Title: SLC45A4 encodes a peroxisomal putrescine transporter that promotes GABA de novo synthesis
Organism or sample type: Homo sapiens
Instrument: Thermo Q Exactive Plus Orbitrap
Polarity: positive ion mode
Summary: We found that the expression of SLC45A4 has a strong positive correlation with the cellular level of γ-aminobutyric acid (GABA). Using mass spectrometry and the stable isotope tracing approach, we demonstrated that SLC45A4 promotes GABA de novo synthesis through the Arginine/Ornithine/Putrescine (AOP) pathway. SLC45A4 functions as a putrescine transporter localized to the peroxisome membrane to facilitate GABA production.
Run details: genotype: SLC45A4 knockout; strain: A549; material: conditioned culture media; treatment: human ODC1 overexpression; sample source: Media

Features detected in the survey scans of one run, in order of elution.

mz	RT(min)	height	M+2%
148.023	6.18	1.0e5	-
74.867	6.18	9.4e4	-
518.990	6.19	1.5e5	-
604.920	6.19	1.4e5	-
748.003	6.19	1.2e5	-
720.516	6.19	1.2e5	-
487.189	6.19	1.1e5	-
206.040	6.19	1.1e5	-
520.968	6.19	9.5e4	-
432.718	6.19	9.3e4	-
345.204	6.19	7.7e4	-
82.027	6.19	1.7e5	-
920.463	6.19	1.6e5	-
818.970	6.19	1.6e5	-
725.488	6.19	1.4e5	-
643.485	6.19	1.3e5	-
672.996	6.19	1.3e5	-
883.933	6.19	1.3e5	-
123.003	6.19	1.3e5	-
608.965	6.19	1.2e5	-
212.004	6.19	1.0e5	-
193.143	6.19	9.4e4	-
830.951	6.20	2.0e5	-
765.988	6.20	1.9e5	-
351.214	6.20	1.9e5	-
707.946	6.20	1.8e5	-
543.941	6.20	1.6e5	-
934.966	6.20	1.6e5	-
129.052	6.20	1.6e5	-
582.273	6.20	1.3e5	-
481.930	6.20	9.0e4	-
358.945	6.20	2.0e5	-
660.964	6.20	2.0e5	-
871.951	6.20	1.8e5	-
705.956	6.20	1.7e5	-
645.434	6.20	1.2e5	-
541.483	6.20	9.4e4	-
728.914	6.21	2.0e5	-
502.940	6.21	1.9e5	-
686.924	6.21	1.9e5	-
674.944	6.21	1.8e5	-
952.940	6.21	1.7e5	-
252.980	6.21	1.5e5	-
173.983	6.21	1.4e5	-
348.895	6.21	8.7e4	-
832.899	6.21	1.8e5	-
604.433	6.21	1.7e5	-
586.890	6.21	1.6e5	-
436.012	6.21	1.5e5	-
189.970	6.21	1.5e5	-
563.432	6.21	1.3e5	-
493.013	6.21	1.3e5	-
389.230	6.21	1.2e5	-
574.910	6.22	1.8e5	-
668.893	6.22	1.4e5	-
914.902	6.22	1.1e5	-
366.139	6.22	2.1e5	-
615.912	6.22	1.9e5	-
787.958	6.22	1.9e5	-
750.896	6.22	1.6e5	-
801.931	6.22	1.2e5	-
440.948	6.22	1.0e5	-
614.954	6.22	1.0e5	-
308.990	6.22	8.2e4	-
106.046	6.23	1.2e5	-
377.946	6.23	9.9e4	-
306.160	6.23	8.6e4	-
304.074	6.23	7.7e4	-
564.909	6.23	2.0e5	-
225.205	6.23	1.7e5	-
411.010	6.23	1.7e5	-
168.147	6.23	1.4e5	-
128.907	6.23	1.0e5	-
608.936	6.23	9.4e4	-
156.042	6.24	2.0e5	-
191.115	6.24	1.1e5	-
492.907	6.25	1.6e5	-
284.993	6.25	1.4e5	-
301.141	6.25	9.3e4	-
277.089	6.25	1.7e5	-
526.965	6.25	1.5e5	-
604.924	6.25	1.4e5	-
504.888	6.25	1.0e5	-
273.095	6.25	1.0e5	-
268.854	6.26	2.0e5	-
708.912	6.26	1.5e5	-
147.998	6.26	1.5e5	-
628.887	6.26	1.4e5	-
602.948	6.26	1.4e5	-
229.962	6.26	9.0e4	-
361.234	6.26	1.5e5	-
233.099	6.26	1.5e5	-
177.038	6.26	1.2e5	-
242.100	6.26	1.2e5	-
419.970	6.26	1.1e5	-
333.188	6.26	8.0e4	-
438.942	6.27	1.7e5	-
544.906	6.27	1.7e5	-
438.916	6.27	1.6e5	-
482.906	6.27	1.6e5	-
321.950	6.27	1.4e5	-
338.108	6.27	1.1e5	-
245.136	6.27	9.4e4	-
399.178	6.27	9.4e4	-
710.890	6.27	9.4e4	-
790.914	6.27	8.9e4	-
271.115	6.27	8.6e4	-
120.987	6.27	8.6e4	-
285.142	6.27	7.7e4	-
243.120	6.27	7.6e4	-
202.944	6.27	7.3e4	-
331.209	6.27	1.4e5	-
484.885	6.27	1.3e5	-
422.885	6.27	1.2e5	-
242.175	6.27	8.5e4	-
336.963	6.27	7.3e4	-
393.297	6.28	2.0e5	-
241.116	6.28	1.6e5	-
730.893	6.28	9.2e4	-
364.952	6.28	1.7e5	-
172.058	6.28	1.7e5	-
206.027	6.28	1.3e5	-
400.903	6.29	1.8e5	-
546.885	6.29	1.4e5	-
356.913	6.29	1.4e5	-
313.235	6.29	1.0e5	-
197.090	6.29	1.0e5	-
286.126	6.29	9.1e4	-
360.924	6.29	8.4e4	-
424.864	6.29	7.9e4	-
289.162	6.29	6.4e4	-
202.077	6.29	5.6e4	-
244.910	6.29	5.5e4	-
522.924	6.29	2.0e5	-
156.088	6.29	1.8e5	-
201.110	6.29	7.6e4	-
174.128	6.29	7.3e4	-
231.120	6.29	5.8e4	-
382.906	6.29	5.0e4	-
133.152	6.29	4.7e4	-
228.121	6.30	8.1e4	-
173.983	6.30	6.4e4	-
187.094	6.30	6.0e4	-
248.170	6.30	5.3e4	-
129.001	6.31	6.3e4	-
524.904	6.31	1.7e5	-
252.928	6.31	1.6e5	-
157.084	6.31	1.1e5	-
205.058	6.31	6.5e4	-
345.204	6.31	5.2e4	-
208.939	6.31	5.1e4	-
103.087	6.31	4.9e4	-
199.094	6.32	5.6e4	-
608.886	6.32	4.7e4	-
462.903	6.32	1.7e5	-
274.936	6.32	1.3e5	-
212.936	6.32	1.2e5	-
464.883	6.32	1.1e5	-
630.867	6.32	8.9e4	-
306.884	6.32	5.0e4	-
82.053	6.32	4.5e4	-
218.108	6.33	1.8e5	-
104.107	6.33	1.5e5	-
340.882	6.33	1.3e5	-
262.134	6.33	9.2e4	-
241.973	6.33	8.3e4	-
632.847	6.33	6.3e4	-
716.828	6.33	5.3e4	-
380.874	6.33	4.7e4	-
96.056	6.33	4.0e4	-
358.918	6.33	1.4e5	-
526.883	6.33	1.3e5	-
486.865	6.33	1.1e5	-
239.947	6.33	8.6e4	-
224.881	6.33	8.3e4	-
654.829	6.33	7.1e4	-
570.847	6.33	6.2e4	-
200.237	6.33	5.7e4	-
405.186	6.33	5.1e4	-
161.165	6.33	4.7e4	-
590.889	6.33	4.5e4	-
402.883	6.34	1.4e5	-
259.115	6.34	1.0e5	-
92.037	6.34	9.7e4	-
323.929	6.34	7.1e4	-
279.939	6.34	4.9e4	-
329.168	6.34	4.5e4	-
253.924	6.34	6.7e4	-
213.110	6.34	5.0e4	-
153.200	6.34	4.5e4	-
243.084	6.34	4.2e4	-
299.968	6.34	4.0e4	-
302.974	6.35	1.2e5	-
237.967	6.35	9.2e4	-
118.150	6.35	6.1e4	-
215.223	6.35	4.4e4	-
548.865	6.35	8.5e4	-
147.162	6.36	1.8e5	-
319.895	6.36	5.9e4	-
215.978	6.36	5.8e4	-
245.234	6.36	4.6e4	-
205.143	6.36	4.2e4	-
213.931	6.36	4.0e4	-
144.928	6.36	1.3e5	-
319.136	6.36	1.0e5	-
345.911	6.36	6.7e4	-
134.170	6.36	5.3e4	-
363.162	6.36	4.8e4	-
619.881	6.37	1.3e5	-
72.082	6.37	8.6e4	-
135.176	6.38	1.5e5	-
113.116	6.38	3.8e4	-
78.119	6.39	7.1e4	-
147.171	6.39	6.1e4	-
290.853	6.40	4.5e4	-
127.123	6.40	9.6e4	-
275.110	6.41	1.5e5	-
160.181	6.41	9.5e4	-
130.142	6.43	6.8e4	-
195.114	6.44	4.9e4	-
119.086	6.44	4.8e4	-
231.084	6.45	1.7e5	-
184.889	6.46	1.8e5	-
181.170	6.46	1.1e5	-
147.171	6.50	4.2e4	-
100.051	6.51	5.5e4	-
263.997	6.51	4.8e4	-
155.081	6.51	6.1e4	-
203.976	6.52	5.2e4	-
201.026	6.54	4.1e4	-
401.207	6.55	7.8e4	-
195.114	6.55	5.3e4	-
584.356	6.55	3.8e4	-
213.153	6.56	4.2e4	-
392.288	6.57	3.8e4	-
247.885	6.58	5.1e4	-
119.085	6.60	4.0e4	-
606.370	6.60	4.4e4	-
95.078	6.61	5.4e4	-
176.029	6.61	5.1e4	-
419.275	6.61	1.6e5	-
144.102	6.61	9.4e4	-
209.138	6.62	3.8e4	-
123.100	6.63	3.8e4	-
133.069	6.64	2.1e5	-
203.934	6.64	8.4e4	-
114.055	6.64	4.9e4	-
628.382	6.64	3.9e4	-
135.048	6.65	5.0e4	-
119.086	6.65	4.6e4	-
207.159	6.65	3.8e4	-
163.907	6.68	4.0e4	-
111.017	6.69	4.5e4	-
119.086	6.69	4.2e4	-
291.972	6.69	3.9e4	-
121.071	6.70	5.6e4	-
94.066	6.71	4.4e4	-
124.097	6.71	4.2e4	-
242.053	6.73	4.3e4	-
205.033	6.73	4.2e4	-
147.171	6.73	4.1e4	-
146.109	6.73	3.9e4	-
166.055	6.73	3.8e4	-
158.013	6.74	5.8e4	-
134.118	6.74	4.7e4	-
193.002	6.74	4.3e4	-
416.286	6.74	4.2e4	-
182.139	6.75	5.2e4	-
139.018	6.75	3.9e4	-
265.177	6.75	1.5e5	-
184.046	6.75	8.5e4	-
170.137	6.75	6.0e4	-
159.970	6.75	4.9e4	-
606.370	6.75	4.6e4	-
139.988	6.76	1.4e5	-
167.049	6.76	1.1e5	-
184.133	6.76	4.2e4	-
268.176	6.76	3.9e4	-
240.028	6.77	4.0e4	-
146.093	6.77	1.0e5	-
141.102	6.77	4.7e4	-
226.165	6.77	4.6e4	-
145.097	6.78	4.4e4	-
75.092	6.78	4.0e4	-
100.087	6.79	8.8e4	-
147.171	6.79	4.1e4	-
174.128	6.79	3.9e4	-
540.330	6.80	4.2e4	-
183.062	6.81	4.5e4	-
134.170	6.81	3.8e4	-
196.154	6.81	3.8e4	-
191.091	6.82	4.7e4	-
148.172	6.82	4.9e4	-
650.396	6.82	3.9e4	-
201.026	6.82	3.9e4	-
318.264	6.82	3.7e4	-
227.991	6.82	3.7e4	-
204.994	6.83	5.1e4	-
119.086	6.83	4.4e4	-
76.076	6.84	4.8e4	-
96.056	6.84	4.7e4	-
262.113	6.85	5.1e4	-
124.024	6.85	4.5e4	-
206.078	6.86	7.6e4	-
415.278	6.86	4.2e4	-
310.222	6.86	4.0e4	-
282.118	6.86	4.7e4	-
237.133	6.86	3.8e4	-
126.055	6.86	3.8e4	-
584.356	6.87	4.6e4	-
322.186	6.87	4.3e4	-
278.131	6.87	4.2e4	-
244.264	6.87	3.8e4	-
430.265	6.87	3.8e4	-
199.039	6.89	7.5e4	-
98.072	6.89	6.6e4	-
256.024	6.89	4.4e4	-
147.171	6.89	4.1e4	-
176.997	6.89	1.3e5	-
142.134	6.89	7.6e4	-
139.050	6.90	2.1e5	-
176.092	6.90	5.5e4	-
218.034	6.90	4.8e4	-
200.005	6.90	1.7e5	-
157.974	6.90	1.2e5	-
166.051	6.90	8.2e4	-
145.134	6.90	5.3e4	-
123.100	6.90	4.3e4	-
215.223	6.90	4.2e4	-
185.129	6.90	4.1e4	-
298.150	6.90	3.8e4	-
158.165	6.91	8.9e4	-
157.170	6.91	8.5e4	-
185.021	6.91	6.8e4	-
595.934	6.91	6.6e4	-
256.014	6.91	6.4e4	-
141.983	6.91	5.5e4	-
230.248	6.91	4.4e4	-
188.092	6.91	4.3e4	-
161.165	6.91	4.1e4	-
650.396	6.91	4.1e4	-
184.133	6.91	3.9e4	-
535.883	6.92	1.4e5	-
614.939	6.92	1.4e5	-
125.071	6.92	1.7e5	-
164.029	6.92	1.1e5	-
597.913	6.92	1.1e5	-
354.264	6.92	4.6e4	-
309.217	6.92	4.2e4	-
225.072	6.93	9.3e4	-
185.081	6.93	4.2e4	-
619.882	6.93	7.2e4	-
205.143	6.93	4.4e4	-
392.288	6.93	4.1e4	-
416.286	6.93	4.0e4	-
550.915	6.93	3.9e4	-
573.911	6.94	9.9e4	-
576.910	6.94	7.4e4	-
512.895	6.94	7.3e4	-
589.961	6.94	5.2e4	-
181.015	6.94	4.7e4	-
168.077	6.94	4.2e4	-
586.963	6.94	4.2e4	-
182.102	6.96	9.3e4	-
392.264	6.96	5.4e4	-
315.123	6.96	1.2e5	-
245.113	6.96	9.6e4	-
165.076	6.96	5.3e4	-
186.113	6.96	4.6e4	-
244.264	6.96	4.1e4	-
115.062	6.97	7.4e4	-
117.030	6.97	4.8e4	-
195.114	6.98	8.2e4	-
250.995	6.99	5.5e4	-
210.019	6.99	4.3e4	-
385.210	6.99	4.2e4	-
191.091	6.99	4.2e4	-
149.957	6.99	4.0e4	-
74.061	7.00	1.3e5	-
227.991	7.00	5.9e4	-
406.280	7.00	7.1e4	-
141.066	7.00	6.1e4	-
222.113	7.00	4.3e4	-
164.079	7.01	4.7e4	-
350.327	7.01	4.2e4	-
149.060	7.02	1.9e5	-
197.090	7.02	6.7e4	-
160.097	7.02	5.5e4	-
178.022	7.02	5.3e4	-
126.066	7.02	4.5e4	-
168.063	7.02	3.8e4	-
128.071	7.03	4.1e4	-
213.160	7.03	3.8e4	-
76.076	7.04	4.1e4	-
181.134	7.05	3.9e4	-
138.066	7.06	3.9e4	-
180.049	7.07	5.4e4	-
220.118	7.08	4.4e4	-
177.038	7.09	7.9e4	-
242.100	7.11	4.2e4	-
